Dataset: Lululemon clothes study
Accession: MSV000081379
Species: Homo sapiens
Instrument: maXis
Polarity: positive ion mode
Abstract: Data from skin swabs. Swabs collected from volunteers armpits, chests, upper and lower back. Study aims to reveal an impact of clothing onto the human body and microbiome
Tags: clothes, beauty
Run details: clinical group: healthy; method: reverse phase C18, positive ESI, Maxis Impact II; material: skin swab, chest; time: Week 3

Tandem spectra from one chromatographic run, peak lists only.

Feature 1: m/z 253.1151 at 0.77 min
# mass,Relative (%)
253.114,100
139.050,19
235.074,17
236.113,15
195.115,14
179.069,13
210.125,13
190.871,13
194.079,12
231.012,12
121.042,11
165.058,11
178.057,11
110.067,11
133.063,10
156.072,10
177.066,10
129.098,9

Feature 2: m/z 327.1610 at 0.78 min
# mass,Relative (%)
327.162,100
156.074,64
110.071,42
182.074,37
182.096,32
293.089,31
215.067,28
144.105,27
239.004,27
239.074,27
264.143,27
172.116,26
122.098,25
157.074,25
173.050,25
158.117,24
166.083,24
256.135,23

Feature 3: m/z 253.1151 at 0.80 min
# mass,Relative (%)
253.119,100
231.112,19
182.096,18
149.021,16
167.077,15
165.101,14
216.135,14
97.065,13
139.040,13
250.119,13
195.079,11
209.079,10
226.018,10
243.151,9

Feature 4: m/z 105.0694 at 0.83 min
# mass,Relative (%)
105.069,100
103.054,16

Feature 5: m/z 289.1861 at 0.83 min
# mass,Relative (%)
230.082,100
255.130,69
272.157,56
173.131,43
289.186,39
120.073,38
113.071,37
143.117,36
168.101,35
115.083,34
209.128,32
212.076,32
231.102,32
287.123,32
185.162,31
186.166,31
267.995,31
280.127,31

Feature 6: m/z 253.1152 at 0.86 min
# mass,Relative (%)
253.118,100
237.149,26
165.093,24
113.966,23
173.092,23
156.080,20
147.092,19
235.046,19
234.952,17
139.048,17
218.996,17
221.105,16
251.077,15
229.918,15
238.112,15
194.940,11

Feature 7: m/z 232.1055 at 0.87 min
# mass,Relative (%)
232.108,100
188.119,74
132.100,30
102.046,28
95.052,27
107.088,25
135.039,24
144.134,24
86.100,23
120.079,23
137.053,23
191.100,23
105.071,22
197.129,21
189.122,20
94.062,20
132.029,20
139.091,20

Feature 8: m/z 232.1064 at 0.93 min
# mass,Relative (%)
232.107,100
188.115,28
86.095,25
199.097,23
189.119,15
94.069,15
173.079,15
143.072,14
211.065,14
96.063,14
95.049,13
216.103,13
190.127,12
157.084,11
170.113,11
171.117,11
205.039,11
207.057,11

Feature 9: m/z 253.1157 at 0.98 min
# mass,Relative (%)
253.118,100
166.088,22
207.114,18
162.093,17
178.074,16
167.095,15
139.115,14
127.111,13
191.105,13
207.071,13
121.045,13
166.126,12
139.049,12
151.159,12
235.109,12
120.076,11
174.079,10
236.110,10

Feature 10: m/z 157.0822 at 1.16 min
# mass,Relative (%)
157.083,100
149.988,12
95.089,9
110.065,8
97.067,8
132.077,7
142.066,6
114.056,6
139.075,6

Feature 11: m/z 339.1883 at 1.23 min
# mass,Relative (%)
188.070,100
205.097,76
189.076,33
206.092,22
209.056,21
237.136,20
176.073,19
229.097,18
245.086,18
175.065,17
180.097,17
207.071,17
243.145,17
86.096,16
140.002,16
251.153,16
139.049,16
146.058,16

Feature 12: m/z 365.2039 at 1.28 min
# mass,Relative (%)
188.070,100
205.098,71
189.073,34
206.098,30
349.140,19
146.058,15
229.087,15
207.065,14
263.082,14
183.100,12
231.178,11
347.120,11
205.060,11
167.062,10
172.067,10
346.156,10
211.090,10
337.025,10

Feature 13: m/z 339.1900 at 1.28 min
# mass,Relative (%)
205.097,100
188.070,92
337.100,45
303.084,28
121.040,27
166.062,27
252.018,27
337.175,25
250.131,25
230.144,23
144.072,22
189.072,21
199.068,20
159.092,20
249.143,19
146.068,18
323.093,18
146.164,17

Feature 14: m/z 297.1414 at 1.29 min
# mass,Relative (%)
297.143,100
191.079,41
139.051,39
83.049,29
155.076,29
278.119,28
187.104,26
157.082,25
184.114,25
236.092,25
183.097,24
243.148,22
261.090,22
182.061,21
250.106,21
192.084,19
295.133,19
172.985,18

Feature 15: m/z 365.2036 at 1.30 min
# mass,Relative (%)
188.070,100
205.096,99
206.099,17
146.059,17
189.073,9
183.102,9
191.111,8
200.056,8
159.070,8
190.087,7
206.221,7
115.113,7
157.087,7
167.068,7
171.068,7
349.146,7
143.101,7
182.061,7

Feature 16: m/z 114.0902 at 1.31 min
# mass,Relative (%)
114.091,100
97.067,13

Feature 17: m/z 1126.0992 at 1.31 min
# mass,Relative (%)
205.096,100
922.004,38
188.070,36
188.048,18
206.098,17
261.151,16
922.998,15
657.993,13
449.164,12
843.798,11
190.074,11
583.141,11
670.171,11
171.988,10
625.108,10
789.988,9
453.937,9
369.215,8

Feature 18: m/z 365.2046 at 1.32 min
# mass,Relative (%)
205.096,100
188.070,76
170.061,16
189.073,14
206.094,10
183.101,9
229.094,9
205.063,8
143.113,7
167.074,7
252.097,7
319.110,7
349.159,7
187.069,6
207.102,6
265.137,6
129.098,6
262.127,6

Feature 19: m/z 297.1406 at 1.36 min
# mass,Relative (%)
183.100,100
184.102,27
218.086,20
114.098,19
143.070,19
263.101,17
134.094,17
239.084,17
185.099,16
136.073,15
139.047,15
163.075,15
164.053,15
234.125,14
236.110,14
185.075,13
278.130,13
116.068,12

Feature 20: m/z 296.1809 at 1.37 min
# mass,Relative (%)
183.099,100
184.102,37
116.071,20
120.084,20
277.116,17
185.170,15
141.057,15
260.903,14
144.120,12
226.165,12
125.100,12
166.088,12
275.073,11
238.069,11
113.069,11
158.049,10
208.078,10
180.110,10

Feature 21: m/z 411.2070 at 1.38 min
# mass,Relative (%)
183.098,100
184.104,38
251.101,28
308.156,21
97.016,19
189.098,19
289.192,19
253.104,18
102.056,17
118.074,17
281.144,17
317.139,16
366.129,16
175.144,16
229.118,16
213.121,15
270.105,15
167.064,15

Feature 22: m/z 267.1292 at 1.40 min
# mass,Relative (%)
267.132,100
249.150,38
185.113,29
120.084,27
250.104,27
131.088,26
258.993,26
260.913,25
232.097,22
233.051,22
249.089,19
215.123,18
250.059,18
195.034,16
166.085,11
251.099,11
183.086,10
209.142,10

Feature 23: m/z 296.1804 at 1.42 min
# mass,Relative (%)
183.099,100
184.101,22
277.122,11
278.160,11
139.061,10
238.106,10
279.065,10
167.075,10
252.094,9
119.063,9
279.154,9
143.103,8
182.080,8
255.002,8
265.105,8
116.068,8
138.090,8
166.088,8

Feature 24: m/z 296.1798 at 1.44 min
# mass,Relative (%)
183.099,100
172.085,11
209.090,11
205.090,10
190.039,9
183.132,9
186.985,9
114.077,8
182.080,8
183.065,8
239.048,8
121.046,7
166.077,7
278.124,7
231.112,7
233.017,7
236.095,7
229.121,6

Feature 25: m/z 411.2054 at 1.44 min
# mass,Relative (%)
183.099,100
251.101,40
251.014,18
333.121,17
370.970,17
184.104,16
360.122,16
181.090,15
394.194,15
409.233,15
203.058,14
229.121,13
310.086,13
409.705,13
176.102,13
262.124,13
300.130,13
253.108,12

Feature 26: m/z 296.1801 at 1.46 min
# mass,Relative (%)
183.099,100
184.105,25
277.118,19
276.148,16
102.038,15
279.068,14
186.092,13
114.093,13
277.278,13
120.099,12
161.136,12
180.086,12
259.124,12
237.127,12
278.107,11
120.060,11
235.110,11
121.038,10

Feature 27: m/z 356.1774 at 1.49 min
# mass,Relative (%)
356.178,100
310.177,41
206.064,35
315.202,31
258.039,26
258.087,26
340.857,25
153.136,23
202.999,22
275.176,22
124.075,21
156.080,21
266.157,21
281.061,21
294.171,21
252.167,20
143.113,19
277.115,19

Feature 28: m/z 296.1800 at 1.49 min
# mass,Relative (%)
183.099,100
278.124,35
171.076,31
178.074,28
207.097,28
167.098,26
277.112,25
166.084,25
184.104,25
200.008,24
229.013,23
235.114,22
125.091,22
132.082,22
102.074,21
193.115,21
173.050,20
240.164,20

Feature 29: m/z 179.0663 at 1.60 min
# mass,Relative (%)
161.969,100
113.964,83
154.970,79
115.961,72
119.048,62
163.109,59
113.067,38

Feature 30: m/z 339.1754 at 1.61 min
# mass,Relative (%)
181.084,100
183.097,32
289.138,25
261.115,22
228.092,20
154.007,19
184.106,17
271.098,17
198.089,17
215.114,17
293.116,17
297.030,16
324.150,16
321.108,15
339.171,15
121.040,14
171.112,13
181.057,13

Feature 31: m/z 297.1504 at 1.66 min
# mass,Relative (%)
177.088,100
237.123,76
238.121,24
86.095,19
297.148,19
120.045,16
191.080,16
110.071,15
173.076,15
261.138,15
124.066,14
201.102,14
177.984,13
279.133,13
248.057,13
136.078,12
154.044,12
183.100,11

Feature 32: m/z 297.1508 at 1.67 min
# mass,Relative (%)
177.088,100
237.120,56
297.147,37
279.133,15
238.122,14
237.170,12
159.057,10
121.072,10
278.117,10
136.059,9
167.044,9
235.997,9
178.095,9
266.124,9
287.116,8
86.087,8
254.138,8
114.094,8

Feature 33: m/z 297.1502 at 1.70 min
# mass,Relative (%)
177.087,100
237.121,99
297.150,48
178.094,18
279.137,18
183.098,15
238.124,12
237.188,11
262.127,10
277.115,10
84.045,10
136.057,10
169.078,10
239.122,10
282.167,10
179.115,9
196.143,8
235.187,8

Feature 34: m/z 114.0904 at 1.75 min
# mass,Relative (%)
114.093,100
106.772,6

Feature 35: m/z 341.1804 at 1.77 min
# mass,Relative (%)
341.177,100
183.096,48
156.077,47
339.153,41
110.069,33
181.077,30
158.103,30
277.105,27
119.082,26
339.183,25
84.045,23
312.130,23
184.101,22
279.134,22
157.081,21
161.085,21
182.083,21
257.093,20

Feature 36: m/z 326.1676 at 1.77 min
# mass,Relative (%)
326.168,100
102.056,26
132.084,26
265.141,24
287.147,23
231.094,21
297.133,21
156.083,21
291.187,20
268.168,19
295.063,19
200.146,19
218.154,19
95.058,18
101.108,17
129.108,17
167.065,17
217.073,17

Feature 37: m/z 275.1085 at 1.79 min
# mass,Relative (%)
275.110,100
163.068,34
143.113,28
185.037,27
173.072,25
214.111,25
107.090,24
229.077,24
113.071,22
154.096,22
205.079,22
97.067,21
239.153,21
190.110,20
245.049,20
139.120,20
168.068,20
199.094,20

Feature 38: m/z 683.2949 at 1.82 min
# mass,Relative (%)
683.300,100
681.306,44
508.244,38
439.664,32
295.163,31
369.430,30
473.197,28
530.680,26
669.512,24
129.103,23
356.139,22
533.174,21
679.976,21
286.108,19
536.255,18
183.111,18
285.114,18
469.142,18

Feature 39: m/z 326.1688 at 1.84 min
# mass,Relative (%)
326.170,100
156.074,16
110.071,15
209.090,14
201.099,13
208.156,13
265.105,13
314.103,13
186.060,13
219.151,13
238.192,13
221.997,12
197.087,12
309.189,11
112.093,11
201.043,11
238.122,11
293.100,11

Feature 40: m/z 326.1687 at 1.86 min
# mass,Relative (%)
326.171,100
103.052,25
153.067,25
156.075,25
181.076,22
253.155,22
249.172,22
308.175,21
130.103,21
312.158,21
185.089,20
197.059,20
284.185,20
122.056,19
197.118,19
280.177,18
308.003,18
110.069,18

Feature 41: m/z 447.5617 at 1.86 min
# mass,Relative (%)
267.130,100
255.107,75
343.143,75
437.732,66
424.218,64
85.079,61
305.011,59
412.212,59
441.894,59
102.055,56
182.085,54
235.120,54
264.164,54
350.238,54
353.169,54
431.662,53
110.075,51
151.048,51

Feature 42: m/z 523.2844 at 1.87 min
# mass,Relative (%)
523.286,100
226.155,59
474.888,21
130.067,19
284.154,19
230.816,18
249.046,18
289.124,17
408.213,17
420.048,17
503.283,17
187.110,16
225.118,16
307.147,16
313.169,16
297.136,16
309.119,16
129.102,15

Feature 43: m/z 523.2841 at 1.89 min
# mass,Relative (%)
523.288,100
226.155,57
129.102,30
227.156,15
280.122,15
341.221,14
170.048,13
211.125,11
247.126,11
330.835,11
408.231,11
84.041,11
197.077,11
275.169,10
426.237,10
110.063,10
162.032,10
245.111,10

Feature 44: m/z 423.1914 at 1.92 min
# mass,Relative (%)
223.093,100
225.111,71
291.087,66
292.090,25
224.095,23
270.180,20
223.069,19
151.043,18
207.059,18
139.038,17
94.061,16
125.055,16
303.129,15
419.893,15
168.108,14
249.161,14
123.043,14
151.028,14

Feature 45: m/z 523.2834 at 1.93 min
# mass,Relative (%)
523.288,100
226.154,42
129.100,18
227.158,18
493.449,8
151.038,7
198.097,7
283.148,7
508.973,7
217.095,7
513.200,6
269.116,6
134.051,6
375.124,6
521.758,6
102.054,6
163.060,6
323.121,6

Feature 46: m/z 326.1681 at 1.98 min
# mass,Relative (%)
326.170,100
247.119,29
297.868,24
129.110,24
93.073,19
84.079,18
209.050,18
302.208,18
151.070,18
156.080,18
178.048,17
318.229,17
112.084,16
125.056,16
129.072,16
172.116,16
96.065,16
110.076,16

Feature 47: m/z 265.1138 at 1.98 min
# mass,Relative (%)
265.117,100
120.083,24
121.082,19
86.095,18
219.149,18
84.958,13
153.097,12
249.053,11
249.100,11
256.072,11
147.109,11
205.074,11
201.108,10
246.070,10
247.080,10
119.089,10
166.085,10
222.101,10

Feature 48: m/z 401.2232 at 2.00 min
# mass,Relative (%)
401.226,100
212.091,87
215.139,45
392.721,42
156.078,38
243.140,35
213.091,29
86.094,27
187.072,23
223.102,22
164.064,21
179.070,21
348.878,21
202.078,21
213.063,21
269.128,21
392.211,21
171.112,20

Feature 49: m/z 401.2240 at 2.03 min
# mass,Relative (%)
212.089,100
401.219,24
213.087,23
113.020,22
215.134,22
195.043,20
391.720,20
264.046,20
172.067,19
211.094,19
223.092,19
243.126,19
93.075,18
191.070,18
148.063,18
200.138,18
271.136,18
213.110,17

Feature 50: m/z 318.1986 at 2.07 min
# mass,Relative (%)
200.104,100
182.096,93
159.077,68
217.099,51
103.054,48
139.037,45
302.114,45
303.181,45
95.058,44
116.070,44
172.069,44
205.095,44
113.077,42
221.126,41
256.043,41
308.146,41
270.161,39
300.194,39

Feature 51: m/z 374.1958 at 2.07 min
# mass,Relative (%)
201.121,100
213.127,39
202.127,37
340.199,36
199.074,35
189.072,33
229.088,33
159.095,32
298.150,32
159.077,29
303.209,28
129.100,28
184.101,28
185.135,28
191.081,28
202.083,28
254.062,28
355.151,28

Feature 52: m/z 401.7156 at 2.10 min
# mass,Relative (%)
401.715,100
129.103,95
243.132,64
215.133,53
390.184,41
244.085,40
175.087,38
217.058,37
84.077,36
171.112,36
176.115,36
272.119,36
320.211,36
199.055,35
211.071,35
265.128,33
294.181,33
343.166,33

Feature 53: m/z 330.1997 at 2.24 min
# mass,Relative (%)
330.203,100
167.069,84
200.103,61
137.060,59
201.129,50
182.093,48
197.136,42
288.157,41
85.041,34
86.096,32
205.167,31
84.043,31
161.088,29
250.160,29
281.145,29
313.169,29
315.153,29
136.078,28

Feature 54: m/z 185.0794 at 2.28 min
# mass,Relative (%)
185.078,100
153.054,42
169.085,27
166.098,23
86.100,21
154.061,20
123.079,19
162.017,18
170.079,18
141.085,18
155.054,18
143.053,17
140.044,16
156.075,16
95.014,16
154.091,16
123.042,15
170.058,14

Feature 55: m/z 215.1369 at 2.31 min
# mass,Relative (%)
215.140,100
155.104,22
171.120,13
199.131,11
139.077,11
197.123,10
95.087,10
111.079,10
181.122,9
137.098,9
180.068,9
93.069,9
171.083,8
182.091,8
86.065,8
142.088,8
171.141,8
152.073,8

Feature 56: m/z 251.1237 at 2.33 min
# mass,Relative (%)
251.125,100
217.122,5
135.093,5
193.082,5
233.123,5
163.073,5
86.096,4
111.054,4
210.117,4
220.108,4
249.103,4
158.069,4
124.066,4
242.109,4
153.089,4
235.147,4
173.126,4
208.055,3

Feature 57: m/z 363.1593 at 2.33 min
# mass,Relative (%)
213.156,100
305.154,98
100.114,96
193.140,91
115.053,87
272.175,77
146.124,70
185.134,68
184.123,66
252.088,66
230.069,64
244.130,64
164.070,62
171.078,62
186.117,62
282.137,62
361.230,62
116.072,60

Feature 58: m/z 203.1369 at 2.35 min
# mass,Relative (%)
203.137,100
176.102,26
188.081,26
85.041,24
143.067,21
167.118,21
93.067,21
148.067,20
184.152,19
189.046,19
125.102,18
142.121,18
100.116,17
121.103,16
158.117,14
168.098,12
171.117,11

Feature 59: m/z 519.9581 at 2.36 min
# mass,Relative (%)
519.958,100
251.126,84
129.103,72
243.133,72
514.622,69
370.222,64
518.057,52
220.108,49
179.152,46
277.142,46
300.136,46
139.018,44
182.126,44
186.121,44
269.118,44
423.193,44
503.207,44
245.046,42

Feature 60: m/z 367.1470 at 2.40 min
# mass,Relative (%)
367.148,100
139.048,26
349.139,26
121.040,21
304.167,20
306.173,17
209.071,17
260.058,16
147.119,15
325.212,14
214.151,14
302.152,14
204.093,14
205.089,14
210.091,14
224.103,14
235.129,14
276.175,14

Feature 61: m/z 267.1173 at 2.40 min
# mass,Relative (%)
267.119,100
183.102,67
249.146,36
209.128,26
189.073,23
207.102,22
172.111,20
210.088,19
250.078,19
188.108,18
139.115,18
230.138,17
248.151,16
173.105,15
181.122,14
199.043,14
202.256,14
204.110,14

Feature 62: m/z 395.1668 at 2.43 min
# mass,Relative (%)
393.210,100
209.078,29
317.149,22
377.188,19
335.162,14
166.083,14
84.081,12
139.050,11
167.075,10
334.174,8
147.110,8
86.104,8
128.096,8
225.130,8
364.192,8
392.938,8
86.076,7
122.986,7

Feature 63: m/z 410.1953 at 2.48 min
# mass,Relative (%)
408.193,100
408.128,88
272.132,50
410.201,45
163.083,43
405.861,42
286.685,39
385.313,37
162.101,35
199.161,34
235.107,32
393.211,31
406.234,31
262.088,29
233.093,29
264.094,29
159.113,27
162.073,27

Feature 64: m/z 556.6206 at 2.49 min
# mass,Relative (%)
556.625,100
186.121,23
283.151,16
482.246,16
129.102,13
253.090,13
551.987,13
352.171,12
281.138,12
159.111,12
413.242,12
480.223,12
496.972,11
187.104,11
347.153,11
185.091,11
247.120,11
450.232,11

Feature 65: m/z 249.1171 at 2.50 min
# mass,Relative (%)
249.117,100
213.106,40
193.065,29
230.078,29
125.047,27
203.091,27
175.100,26
145.078,25
230.129,22
194.054,21
169.081,20
187.096,20
215.094,20
129.092,19
141.057,19
194.098,19
145.099,19
215.114,19

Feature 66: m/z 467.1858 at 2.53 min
# mass,Relative (%)
467.189,100
465.231,11
129.101,9
265.145,9
434.206,8
153.126,8
125.101,8
211.102,8
281.137,8
449.176,8
365.135,7
109.102,7
120.084,7
345.116,7
435.223,7
203.050,7
241.143,7
348.190,7

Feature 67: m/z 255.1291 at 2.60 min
# mass,Relative (%)
195.098,100
239.118,17
245.067,15
195.135,14
193.084,13
165.088,13
177.087,12
155.052,12
181.122,12
237.112,11
237.150,11
75.045,11
217.070,11
213.045,11
147.083,10
196.104,10
239.091,10
111.080,10

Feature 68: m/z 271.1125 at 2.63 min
# mass,Relative (%)
271.112,100
249.071,27
253.146,23
247.031,22
193.126,18
219.102,16
253.120,14
144.086,14
180.060,14
229.028,13
255.154,13
267.031,13
121.040,12
203.095,12
209.007,12
168.049,12
236.135,12
183.084,12

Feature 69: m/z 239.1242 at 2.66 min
# mass,Relative (%)
239.125,100
194.085,40
148.046,28
223.070,25
199.107,24
108.046,24
221.118,24
111.047,22
151.075,22
161.110,22
198.142,21
99.049,21
123.081,21
146.058,21
221.081,21
111.081,19
169.094,19
177.127,19

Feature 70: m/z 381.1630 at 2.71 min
# mass,Relative (%)
121.040,100
139.050,94
363.186,93
187.140,81
364.152,81
379.190,76
233.111,75
345.140,67
318.179,66
266.147,60
207.112,58
363.135,58
157.107,52
177.055,52
225.124,51
229.073,51
355.166,49
121.103,48

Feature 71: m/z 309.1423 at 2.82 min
# mass,Relative (%)
309.143,100
139.052,13
139.071,9
233.106,9
87.056,7
266.174,7
194.124,7
99.081,6
102.064,6
237.109,6
121.042,5
183.136,5
275.166,5
247.029,5
265.115,5
183.062,5
151.080,5
122.039,5

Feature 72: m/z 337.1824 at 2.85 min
# mass,Relative (%)
337.187,100
199.143,29
205.099,29
335.171,26
140.054,22
180.102,22
231.131,22
121.101,21
327.087,20
123.084,20
321.142,20
164.118,19
120.078,19
221.064,19
300.193,18
139.110,17
156.143,17
161.086,17

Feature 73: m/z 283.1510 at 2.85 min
# mass,Relative (%)
283.150,100
123.040,32
265.148,30
247.139,30
191.106,26
199.080,21
125.098,20
225.128,20
145.049,19
183.100,19
236.110,18
155.114,18
152.117,17
223.058,17
109.065,16
123.081,16
156.080,16
167.114,16

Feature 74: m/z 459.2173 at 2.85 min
# mass,Relative (%)
241.104,100
217.153,27
242.108,21
457.236,20
181.046,18
447.895,17
308.116,17
170.090,15
289.195,15
297.095,13
115.051,13
138.065,13
211.114,13
239.135,13
370.146,13
453.785,13
94.077,12
273.036,12
